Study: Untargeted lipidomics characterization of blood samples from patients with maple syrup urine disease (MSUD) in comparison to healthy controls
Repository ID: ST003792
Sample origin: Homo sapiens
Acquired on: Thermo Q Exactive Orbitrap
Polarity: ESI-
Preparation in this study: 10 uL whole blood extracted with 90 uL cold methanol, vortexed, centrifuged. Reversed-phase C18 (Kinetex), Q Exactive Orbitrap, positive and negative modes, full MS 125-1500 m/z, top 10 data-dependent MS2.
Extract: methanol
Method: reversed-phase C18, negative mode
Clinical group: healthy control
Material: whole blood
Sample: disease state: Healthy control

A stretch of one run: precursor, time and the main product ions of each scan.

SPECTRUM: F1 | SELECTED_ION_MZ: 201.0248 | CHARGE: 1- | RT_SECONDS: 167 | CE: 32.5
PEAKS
59.012[100]
201.025[19]
157.035[6]
87.007[5]
159.013[4]
//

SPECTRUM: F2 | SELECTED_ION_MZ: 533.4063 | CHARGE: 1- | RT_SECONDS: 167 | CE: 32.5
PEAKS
59.012[100]
473.384[51]
219.087[14]
387.274[11]
457.352[10]
491.865[6]
103.080[5]
//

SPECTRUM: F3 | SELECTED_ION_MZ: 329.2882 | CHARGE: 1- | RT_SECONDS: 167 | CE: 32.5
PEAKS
329.288[100]
74.989[10]
311.277[9]
313.257[4]
146.192[3]
218.068[3]
178.019[3]
141.177[3]
//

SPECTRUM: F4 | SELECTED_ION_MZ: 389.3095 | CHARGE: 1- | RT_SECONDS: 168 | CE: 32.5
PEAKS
59.012[100]
//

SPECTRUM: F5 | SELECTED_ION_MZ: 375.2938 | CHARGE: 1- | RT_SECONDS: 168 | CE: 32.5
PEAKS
131.836[100]
58.995[95]
164.839[91]
215.043[90]
66.045[89]
//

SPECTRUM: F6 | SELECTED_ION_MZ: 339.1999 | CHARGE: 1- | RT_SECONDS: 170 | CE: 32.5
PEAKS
339.200[100]
183.011[12]
301.289[2]
332.861[2]
155.110[2]
98.067[2]
117.130[2]
//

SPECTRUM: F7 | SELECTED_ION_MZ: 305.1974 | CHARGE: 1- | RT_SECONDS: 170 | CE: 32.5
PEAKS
219.087[100]
305.197[81]
289.165[54]
59.012[27]
141.015[13]
171.052[9]
195.144[7]
//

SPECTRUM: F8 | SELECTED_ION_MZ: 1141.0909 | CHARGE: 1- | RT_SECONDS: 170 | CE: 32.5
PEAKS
171.065[100]
189.076[49]
127.075[47]
143.070[6]
//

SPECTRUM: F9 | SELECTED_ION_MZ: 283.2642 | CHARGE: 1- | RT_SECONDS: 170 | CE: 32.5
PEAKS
283.264[100]
223.027[1]
//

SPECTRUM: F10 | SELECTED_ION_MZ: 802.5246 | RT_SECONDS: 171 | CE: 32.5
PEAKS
283.264[100]
152.995[64]
78.957[41]
295.228[36]
419.257[25]
437.266[11]
431.221[7]
96.968[6]
481.235[6]
171.101[5]
130.965[5]
196.037[5]
463.147[5]
746.344[5]
//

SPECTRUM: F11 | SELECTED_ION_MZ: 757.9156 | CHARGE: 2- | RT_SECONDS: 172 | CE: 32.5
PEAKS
281.249[100]
113.023[80]
290.088[64]
673.228[60]
282.252[59]
835.287[55]
283.263[45]
295.227[38]
255.233[30]
297.244[27]
1170.906[27]
470.150[22]
151.886[20]
104.844[19]
//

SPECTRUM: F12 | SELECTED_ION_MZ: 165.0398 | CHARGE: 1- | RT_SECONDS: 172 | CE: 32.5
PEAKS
149.008[100]
165.040[24]
74.989[5]
//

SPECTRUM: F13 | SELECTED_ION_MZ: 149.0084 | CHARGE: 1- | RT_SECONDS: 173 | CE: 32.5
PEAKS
149.008[100]
74.989[12]
101.120[9]
//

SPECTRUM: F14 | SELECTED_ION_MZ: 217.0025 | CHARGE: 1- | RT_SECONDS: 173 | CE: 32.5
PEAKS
59.012[100]
174.991[37]
217.003[22]
132.981[5]
133.147[4]
125.059[4]
//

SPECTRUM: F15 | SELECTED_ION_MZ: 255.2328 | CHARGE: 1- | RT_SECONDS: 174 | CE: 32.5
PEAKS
255.233[100]
255.288[1]
255.176[1]
//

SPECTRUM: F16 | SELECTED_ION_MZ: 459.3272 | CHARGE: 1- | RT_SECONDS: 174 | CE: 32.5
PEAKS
459.327[100]
59.012[6]
51.037[5]
369.330[3]
//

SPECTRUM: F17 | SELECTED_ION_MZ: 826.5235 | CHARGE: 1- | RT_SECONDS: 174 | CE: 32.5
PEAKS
283.265[100]
152.995[63]
78.957[50]
379.249[19]
437.271[18]
419.257[17]
284.267[6]
319.227[6]
464.316[5]
115.039[5]
537.942[5]
749.744[4]
149.096[4]
//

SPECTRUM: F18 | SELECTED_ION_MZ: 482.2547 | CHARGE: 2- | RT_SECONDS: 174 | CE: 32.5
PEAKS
78.958[100]
241.011[88]
283.265[86]
303.233[77]
96.968[59]
152.995[35]
91.568[25]
91.564[24]
284.268[21]
92.369[18]
289.388[17]
203.613[17]
243.231[17]
137.970[16]
//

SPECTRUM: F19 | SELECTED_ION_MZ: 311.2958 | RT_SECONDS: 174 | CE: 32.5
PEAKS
311.296[100]
183.011[4]
//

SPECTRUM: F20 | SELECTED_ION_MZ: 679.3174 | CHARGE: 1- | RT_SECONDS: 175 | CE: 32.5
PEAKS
59.012[100]
205.159[51]
431.140[5]
//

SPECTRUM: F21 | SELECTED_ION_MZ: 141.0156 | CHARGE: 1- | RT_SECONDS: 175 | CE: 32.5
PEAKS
59.012[100]
//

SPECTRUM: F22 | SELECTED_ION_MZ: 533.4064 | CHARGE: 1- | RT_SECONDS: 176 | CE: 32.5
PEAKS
59.012[100]
473.385[59]
457.353[14]
219.087[11]
387.276[9]
//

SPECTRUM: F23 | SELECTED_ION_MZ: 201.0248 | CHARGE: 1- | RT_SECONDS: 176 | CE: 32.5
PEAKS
59.012[100]
201.025[18]
157.034[11]
87.007[7]
159.014[4]
//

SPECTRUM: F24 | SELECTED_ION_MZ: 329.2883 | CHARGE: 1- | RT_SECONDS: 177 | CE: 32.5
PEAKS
329.288[100]
74.989[21]
311.278[9]
93.000[5]
139.912[3]
237.133[3]
141.026[3]
//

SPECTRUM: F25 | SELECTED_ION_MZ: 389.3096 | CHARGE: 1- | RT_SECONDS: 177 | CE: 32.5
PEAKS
59.012[100]
//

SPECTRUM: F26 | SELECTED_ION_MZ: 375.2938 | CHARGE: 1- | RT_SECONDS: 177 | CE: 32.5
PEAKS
148.474[100]
118.633[99]
147.315[99]
115.717[96]
76.592[84]
64.466[82]
152.725[80]
53.032[76]
//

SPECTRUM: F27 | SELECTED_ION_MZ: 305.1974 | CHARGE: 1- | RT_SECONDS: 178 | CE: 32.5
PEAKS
219.087[100]
305.197[75]
289.167[56]
59.012[23]
141.016[20]
//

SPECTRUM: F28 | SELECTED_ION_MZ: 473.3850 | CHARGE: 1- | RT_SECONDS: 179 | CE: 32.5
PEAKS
473.386[100]
219.087[70]
387.279[42]
457.356[40]
59.012[19]
225.979[11]
97.888[10]
198.848[10]
176.994[9]
//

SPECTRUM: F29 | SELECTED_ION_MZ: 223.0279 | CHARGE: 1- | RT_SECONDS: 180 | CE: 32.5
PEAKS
223.028[100]
59.012[5]
74.989[3]
206.996[2]
141.015[1]
209.864[1]
55.062[1]
76.888[1]
//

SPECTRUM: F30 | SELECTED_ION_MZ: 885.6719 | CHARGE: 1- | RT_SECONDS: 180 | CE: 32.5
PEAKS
78.957[100]
168.042[81]
811.632[63]
283.263[4]
//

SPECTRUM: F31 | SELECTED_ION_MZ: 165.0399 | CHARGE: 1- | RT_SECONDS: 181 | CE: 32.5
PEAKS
149.008[100]
165.040[20]
74.989[5]
//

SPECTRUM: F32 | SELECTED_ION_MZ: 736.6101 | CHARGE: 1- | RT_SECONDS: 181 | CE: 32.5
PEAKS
227.201[100]
78.957[81]
61.987[61]
255.233[53]
199.170[48]
59.012[46]
168.042[45]
662.519[28]
169.046[14]
80.962[12]
237.223[12]
184.921[9]
235.205[9]
595.746[9]
//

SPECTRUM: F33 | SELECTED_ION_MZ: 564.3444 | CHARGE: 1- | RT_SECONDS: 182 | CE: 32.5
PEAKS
564.344[100]
85.003[2]
480.231[1]
309.184[1]
128.166[1]
//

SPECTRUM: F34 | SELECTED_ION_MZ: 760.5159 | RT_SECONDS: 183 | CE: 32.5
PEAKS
78.957[100]
168.042[66]
686.533[36]
281.249[30]
152.995[22]
255.233[21]
169.046[7]
283.265[6]
59.012[5]
417.240[5]
//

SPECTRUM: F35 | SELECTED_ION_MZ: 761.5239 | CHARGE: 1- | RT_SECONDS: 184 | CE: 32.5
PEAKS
78.957[100]
168.042[58]
687.537[36]
152.995[36]
281.248[24]
282.252[22]
283.265[20]
255.233[14]
284.267[13]
256.235[12]
169.045[8]
253.218[7]
59.012[7]
96.968[5]
//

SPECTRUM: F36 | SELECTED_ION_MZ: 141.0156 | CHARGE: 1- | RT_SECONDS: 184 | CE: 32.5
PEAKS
59.012[100]
91.566[4]
//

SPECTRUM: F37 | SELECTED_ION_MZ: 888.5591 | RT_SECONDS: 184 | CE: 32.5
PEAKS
78.957[100]
168.042[59]
814.653[41]
888.562[22]
241.011[21]
283.264[20]
284.266[18]
813.648[16]
304.237[12]
152.995[10]
285.271[10]
242.015[8]
96.968[7]
303.235[6]
//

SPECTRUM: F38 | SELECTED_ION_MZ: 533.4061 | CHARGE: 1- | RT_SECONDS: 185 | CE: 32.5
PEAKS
59.012[100]
473.385[54]
457.353[11]
219.087[11]
387.276[8]
//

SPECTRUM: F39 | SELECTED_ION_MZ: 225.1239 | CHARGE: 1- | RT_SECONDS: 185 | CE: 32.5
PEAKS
225.125[100]
182.117[34]
69.943[4]
//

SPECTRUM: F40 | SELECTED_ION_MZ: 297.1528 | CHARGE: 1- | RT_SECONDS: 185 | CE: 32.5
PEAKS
297.153[100]
183.011[11]
//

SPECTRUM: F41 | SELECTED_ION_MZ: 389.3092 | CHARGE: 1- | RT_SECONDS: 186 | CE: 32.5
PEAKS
59.012[100]
//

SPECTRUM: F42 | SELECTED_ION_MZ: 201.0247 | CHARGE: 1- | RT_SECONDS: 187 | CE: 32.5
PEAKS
59.012[100]
201.025[25]
157.035[11]
87.007[7]
//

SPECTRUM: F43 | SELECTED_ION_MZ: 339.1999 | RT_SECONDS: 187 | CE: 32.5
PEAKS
339.200[100]
183.011[9]
153.821[2]
193.143[2]
113.839[2]
268.095[2]
//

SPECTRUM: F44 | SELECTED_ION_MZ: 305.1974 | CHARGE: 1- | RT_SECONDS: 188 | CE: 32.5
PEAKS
219.087[100]
305.197[83]
289.166[52]
59.012[50]
141.017[25]
255.006[13]
57.891[11]
98.985[11]
58.890[10]
//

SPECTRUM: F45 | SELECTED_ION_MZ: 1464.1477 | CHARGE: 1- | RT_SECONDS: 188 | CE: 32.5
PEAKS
687.545[100]
168.042[41]
//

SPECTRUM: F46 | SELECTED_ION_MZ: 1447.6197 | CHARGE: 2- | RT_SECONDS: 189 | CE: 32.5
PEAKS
687.545[100]
283.264[51]
701.512[39]
281.248[31]
688.548[30]
419.257[16]
616.470[14]
802.560[8]
702.518[8]
284.267[6]
437.267[5]
788.549[4]
617.474[4]
282.251[4]
//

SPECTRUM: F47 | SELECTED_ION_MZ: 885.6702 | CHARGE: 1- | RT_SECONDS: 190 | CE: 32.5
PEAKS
78.957[100]
168.042[65]
811.636[57]
283.265[12]
152.994[6]
122.983[5]
769.701[5]
129.958[4]
//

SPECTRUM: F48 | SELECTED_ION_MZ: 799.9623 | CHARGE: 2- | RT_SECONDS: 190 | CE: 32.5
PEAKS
290.088[100]
835.288[74]
673.234[74]
113.023[53]
799.962[29]
438.143[25]
620.597[17]
161.044[15]
836.277[13]
866.954[12]
364.361[12]
615.758[12]
808.277[11]
113.029[11]
//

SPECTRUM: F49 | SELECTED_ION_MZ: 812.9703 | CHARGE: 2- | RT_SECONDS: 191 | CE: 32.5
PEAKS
283.264[100]
290.088[82]
673.232[74]
835.285[64]
152.995[42]
725.512[41]
113.023[40]
419.257[35]
438.145[31]
284.267[24]
305.248[21]
303.233[18]
646.612[15]
739.576[14]
//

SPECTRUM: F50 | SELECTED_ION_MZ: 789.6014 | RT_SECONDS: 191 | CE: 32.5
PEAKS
283.264[100]
78.957[82]
152.995[80]
284.268[69]
281.248[41]
282.252[30]
419.257[21]
420.260[19]
168.042[18]
715.570[11]
96.968[10]
702.516[9]
437.269[8]
438.270[7]
//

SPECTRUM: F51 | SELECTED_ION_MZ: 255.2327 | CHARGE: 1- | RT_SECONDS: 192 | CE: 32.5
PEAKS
255.233[100]
91.566[1]
//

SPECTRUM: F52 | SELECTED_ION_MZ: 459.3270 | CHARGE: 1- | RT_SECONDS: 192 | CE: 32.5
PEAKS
459.327[100]
51.037[5]
425.285[3]
181.868[2]
51.035[2]
//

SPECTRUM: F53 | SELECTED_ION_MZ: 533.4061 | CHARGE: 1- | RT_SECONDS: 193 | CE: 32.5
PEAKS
59.012[100]
473.385[53]
219.087[15]
387.276[11]
457.355[9]
//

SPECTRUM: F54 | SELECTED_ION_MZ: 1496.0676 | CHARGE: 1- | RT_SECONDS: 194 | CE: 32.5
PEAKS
303.233[100]
255.233[66]
279.233[29]
738.506[19]
452.277[8]
281.248[8]
140.011[7]
196.038[6]
259.243[4]
//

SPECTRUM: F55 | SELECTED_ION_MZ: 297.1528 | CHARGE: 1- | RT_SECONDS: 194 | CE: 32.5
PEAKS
297.153[100]
183.011[10]
178.985[3]
269.961[3]
191.791[2]
//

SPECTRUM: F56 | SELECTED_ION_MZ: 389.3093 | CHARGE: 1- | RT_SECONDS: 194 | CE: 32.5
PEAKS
59.012[100]
91.569[5]
//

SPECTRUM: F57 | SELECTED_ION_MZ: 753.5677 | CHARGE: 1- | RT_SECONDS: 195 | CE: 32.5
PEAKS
59.012[100]
311.222[22]
78.958[11]
122.984[7]
269.248[7]
303.232[5]
//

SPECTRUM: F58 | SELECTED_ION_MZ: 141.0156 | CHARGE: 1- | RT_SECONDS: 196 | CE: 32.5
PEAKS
59.012[100]
//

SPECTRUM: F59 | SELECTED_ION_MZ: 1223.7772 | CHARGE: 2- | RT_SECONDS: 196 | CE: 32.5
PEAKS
281.249[100]
1629.971[65]
255.232[51]
1628.946[49]
744.555[46]
290.088[37]
745.554[35]
720.481[18]
1210.706[17]
612.449[17]
423.219[15]
724.760[14]
447.369[14]
185.057[12]
//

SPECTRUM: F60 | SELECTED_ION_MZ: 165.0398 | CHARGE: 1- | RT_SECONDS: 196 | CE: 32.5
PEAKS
149.008[100]
165.040[28]
74.989[6]
//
